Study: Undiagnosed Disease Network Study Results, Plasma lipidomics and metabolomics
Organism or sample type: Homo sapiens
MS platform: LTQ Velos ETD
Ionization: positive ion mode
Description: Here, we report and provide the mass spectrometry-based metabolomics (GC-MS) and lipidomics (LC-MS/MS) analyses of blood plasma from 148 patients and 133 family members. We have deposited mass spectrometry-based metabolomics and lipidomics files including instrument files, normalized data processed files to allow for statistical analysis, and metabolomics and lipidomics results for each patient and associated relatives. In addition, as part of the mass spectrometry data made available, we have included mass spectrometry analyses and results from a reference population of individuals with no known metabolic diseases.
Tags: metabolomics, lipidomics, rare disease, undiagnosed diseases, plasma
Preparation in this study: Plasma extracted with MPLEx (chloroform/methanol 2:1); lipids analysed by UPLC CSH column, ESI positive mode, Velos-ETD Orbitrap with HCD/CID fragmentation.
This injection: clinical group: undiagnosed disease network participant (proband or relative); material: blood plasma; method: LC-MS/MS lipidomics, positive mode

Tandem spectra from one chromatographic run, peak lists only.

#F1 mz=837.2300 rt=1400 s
MZ	Int.
778.559	100
777.587	68
357.053	16
358.031	12
356.012	8
355.039	7
359.038	6
776.610	5
654.569	5
283.040	4

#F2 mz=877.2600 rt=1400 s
MZ	Int.
184.008	100
817.657	57
736.587	30
185.003	27
818.697	20
542.239	15
859.696	13
578.587	12
779.677	12
820.702	11
577.425	9
837.689	9
588.408	9
529.525	9
860.386	8
553.712	8
847.596	8
754.437	7
827.469	6
638.407	6
788.949	6
342.386	6
816.765	5
637.419	5
839.597	5
807.633	4

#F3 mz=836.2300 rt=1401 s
MZ	Int.
652.599	100
357.067	32
776.592	32
653.604	29
221.084	19
355.069	16
356.070	16
283.048	16
281.051	15
149.045	15
223.081	13
146.982	12
358.068	12
777.594	12
343.015	11
222.085	8
359.064	8
282.051	8
417.033	7
147.065	7
341.017	6
299.061	5
301.059	5
300.062	5
225.043	5
342.017	5
402.978	4
285.010	4
361.025	4
268.995	4
287.006	4

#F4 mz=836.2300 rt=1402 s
MZ	Int.
776.485	100
777.494	48
356.972	37
354.955	20
356.002	19
357.962	14
358.968	10
282.960	9
280.985	6
652.522	5
507.085	4

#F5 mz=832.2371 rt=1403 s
MZ	Int.
355.069	100
281.051	53
221.084	49
341.017	29
149.045	24
415.036	23
299.061	23
266.999	15
147.065	15
285.009	14
359.028	14
400.983	14
225.043	13
239.095	10
207.032	8
326.965	7
429.088	7
344.975	5

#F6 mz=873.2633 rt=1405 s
MZ	Int.
814.615	100
812.619	88
813.633	88
854.624	23
797.658	22
856.747	20
837.146	16
826.884	16
855.534	16
522.227	14
843.193	11
815.848	11
338.078	10
572.442	10
650.518	9
787.560	8
778.750	7
724.518	7
268.176	6
837.878	6
524.314	5
601.488	5
850.704	4
645.562	4
283.234	4
771.310	4

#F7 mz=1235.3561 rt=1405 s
MZ	Int.
1187.123	100
355.028	41
1201.227	39
1180.880	32
828.792	24
1184.953	21
504.007	17
357.044	17
431.145	16
811.702	16
267.021	15
648.574	14
341.026	13
1084.661	12
902.423	11
356.347	10
269.021	10
707.456	10
745.454	10
1052.336	10
568.321	9
505.168	9
1147.883	8
764.727	7
430.089	5
428.948	5
1112.975	5
1175.736	5
503.092	5

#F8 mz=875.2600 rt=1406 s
MZ	Int.
815.590	100
816.597	62
184.073	62
691.596	27
146.981	20
692.600	15
669.624	12
772.521	7
234.065	6
390.941	6
712.435	5
159.911	5
155.902	5
333.796	5

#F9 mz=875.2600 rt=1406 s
MZ	Int.
815.580	100
816.578	68
691.565	7
184.062	4
795.692	4

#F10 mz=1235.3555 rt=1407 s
MZ	Int.
355.125	100
429.035	98
829.368	56
648.438	52
823.603	43
1201.795	41
281.015	41
811.424	39
1181.164	37
833.564	36
1186.356	36
1161.110	32
1058.859	27
1052.576	26
1043.536	25
281.907	24
924.666	20
796.488	18
503.974	17
646.547	12
430.133	12
620.785	9

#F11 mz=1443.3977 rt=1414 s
MZ	Int.
1409.285	100
1408.358	40
355.045	39
503.122	32
341.158	31
429.121	24
430.072	12
431.134	12
505.180	11
357.074	10
325.068	10
356.219	7
504.141	5
447.187	5
401.978	5
445.464	4

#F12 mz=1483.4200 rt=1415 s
MZ	Int.
1401.808	100
1465.160	86
1441.048	24

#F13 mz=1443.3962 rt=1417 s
MZ	Int.
1408.311	100
355.091	64
1407.670	41
429.026	40
1406.717	30
503.074	26
341.983	24
444.988	18
324.878	16
341.013	15
1392.378	14
1391.361	12
356.120	11
503.925	10
1321.965	9
1280.803	7
905.650	6
549.164	5
1170.046	5
1038.192	5
947.605	4
1425.393	4
1245.929	4
650.249	4

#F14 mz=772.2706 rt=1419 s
MZ	Int.
221.084	100
225.043	43
281.051	43
149.045	36
207.032	29
295.103	22
147.065	22
239.095	21
299.061	18
355.069	11
369.121	7
209.011	4

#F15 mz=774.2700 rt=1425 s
MZ	Int.
184.073	100
221.084	93
149.044	44
225.042	38
281.051	33
207.032	29
223.080	26
147.065	25
222.084	25
239.095	22
283.048	16
295.103	15
299.061	15
282.051	13
227.039	13
208.032	8
301.057	8
226.043	8
297.099	7
209.028	7
150.044	7
355.068	6
300.062	6
241.092	6
240.097	5
151.041	5
357.065	5
369.122	5
148.064	4
185.077	4
296.103	4

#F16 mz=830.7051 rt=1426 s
MZ	Int.
668.576	100
787.522	94
689.634	18
184.018	17
470.321	8
707.630	7
185.096	4

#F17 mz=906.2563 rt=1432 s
MZ	Int.
355.069	100
341.017	91
221.084	74
281.051	56
359.028	44
429.088	35
149.045	34
225.043	28
299.061	25
415.036	21
147.065	20
400.984	19
207.032	19
266.999	18
285.009	18
239.095	16
184.073	16
326.965	6
475.003	6
344.975	5
295.102	5
418.994	5

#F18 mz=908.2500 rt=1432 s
MZ	Int.
221.084	100
341.017	100
355.069	94
281.051	66
149.045	61
357.068	52
343.015	49
356.070	49
359.028	43
342.018	41
225.043	38
147.065	36
299.061	30
207.032	26
285.009	24
431.085	24
361.026	23
222.085	23
282.051	22
429.088	21
239.095	20
266.999	19
360.029	19
283.048	18
400.984	17
223.080	16
430.088	16
415.035	16
402.982	13
417.034	12
301.060	10
300.062	10
416.036	9
401.983	9
226.043	8
287.005	8

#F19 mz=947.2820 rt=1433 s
MZ	Int.
911.391	100
928.610	95
929.564	85
888.653	49
774.463	44
837.865	41
852.543	35
930.716	33
897.543	31
699.690	28
780.796	28
831.566	26
838.610	26
659.204	21
889.601	19
909.764	19
574.715	19
614.429	18
896.619	17
667.380	16
630.975	14
853.999	14
605.509	14
581.313	14
864.547	13
640.592	12
917.410	11
793.759	10
808.745	10
313.313	10
779.625	10
859.641	9
847.771	9
815.486	9
839.552	8
778.454	8

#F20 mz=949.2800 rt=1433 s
MZ	Int.
863.902	100
891.540	87
864.536	65
910.563	61
866.788	56
913.717	55
912.638	48
890.553	48
429.063	30
298.972	25
692.798	21
837.697	20
889.687	18
505.516	17
893.958	16
222.915	11
911.299	8

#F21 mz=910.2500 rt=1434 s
MZ	Int.
357.067	100
221.084	94
343.015	80
341.018	70
149.045	65
355.070	62
281.051	58
342.017	57
356.070	49
283.048	45
223.081	45
361.026	43
222.085	38
225.043	36
358.068	34
344.015	34
147.065	32
359.031	32
431.087	31
282.052	30
207.032	25
360.028	25
301.059	22
151.042	21
266.999	20
299.061	20
402.980	20
239.094	18
345.012	17
227.040	17
287.006	17
362.025	16
430.089	16
285.009	15
300.062	15
417.034	15

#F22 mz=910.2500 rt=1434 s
MZ	Int.
431.019	100
432.022	47
356.988	47
430.038	46
429.003	38
432.981	34
354.999	34
355.993	31
342.932	27
358.027	23
340.989	21
342.024	17
283.074	11
281.005	11
359.034	10
268.990	9
343.912	9
281.952	7
893.166	6
345.007	5
266.928	5
505.103	4
284.976	4
507.087	4

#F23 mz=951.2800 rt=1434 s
MZ	Int.
865.807	100
893.734	62
892.527	57
835.797	36
900.764	32
942.837	29
866.678	27
833.961	26
632.729	24
933.012	22
891.626	20
912.575	17
911.870	17
849.051	14
641.678	13
859.829	11
824.672	11
830.875	11
864.657	10
585.027	10
478.498	9
572.527	8
635.324	8
914.558	7
810.911	6
219.094	6
509.602	6
877.132	5
853.672	5

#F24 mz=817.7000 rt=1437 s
MZ	Int.
183.999	100
184.979	26
799.594	18
185.969	9

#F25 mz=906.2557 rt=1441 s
MZ	Int.
184.073	100
341.017	88
355.069	87
221.084	64
281.051	50
359.028	42
149.045	35
429.088	28
299.061	25
225.043	24
400.984	20
147.065	19
266.998	17
207.032	17
285.009	16
415.036	15
239.095	13
185.077	10
326.965	6
475.002	5

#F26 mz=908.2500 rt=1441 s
MZ	Int.
221.084	100
355.069	95
341.017	80
281.051	60
149.045	59
357.067	46
356.069	42
343.015	38
359.028	37
225.043	36
147.065	36
342.019	31
429.088	25
299.061	24
285.009	23
431.085	23
361.026	22
283.048	22
207.031	21
222.084	20
266.999	20
239.095	20
184.074	20
223.080	19
360.028	17
282.052	16
400.981	15
430.088	14
415.035	13
402.984	11
417.036	10
295.104	9
301.058	8
300.060	7
268.995	7
416.037	7

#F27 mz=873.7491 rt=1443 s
MZ	Int.
855.950	100
814.654	94
815.539	58
614.580	51
633.608	36
856.857	33
837.728	31
679.610	29
599.530	29
590.416	29
857.555	27
600.395	27
268.076	26
851.723	25
831.768	25
635.526	23
594.299	23
838.661	23
616.628	22
715.450	20
840.761	19
711.063	18
695.537	16
691.435	16
340.999	16
518.686	15
343.991	15
476.479	15
634.834	15
796.556	14
759.556	14
829.766	13
318.358	12
488.445	12
712.483	11
828.523	11

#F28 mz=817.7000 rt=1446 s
MZ	Int.
183.980	100
184.975	28
799.636	19
185.979	8

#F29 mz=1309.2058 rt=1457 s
MZ	Int.
1277.095	100
1189.040	37
1276.453	26
1292.992	21
1100.926	12
1188.389	11
1115.015	7
1026.892	4

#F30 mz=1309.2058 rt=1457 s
MZ	Int.
1276.105	100
1188.001	42
1291.984	22
1275.283	14
1099.994	13
1114.105	10
1186.999	7
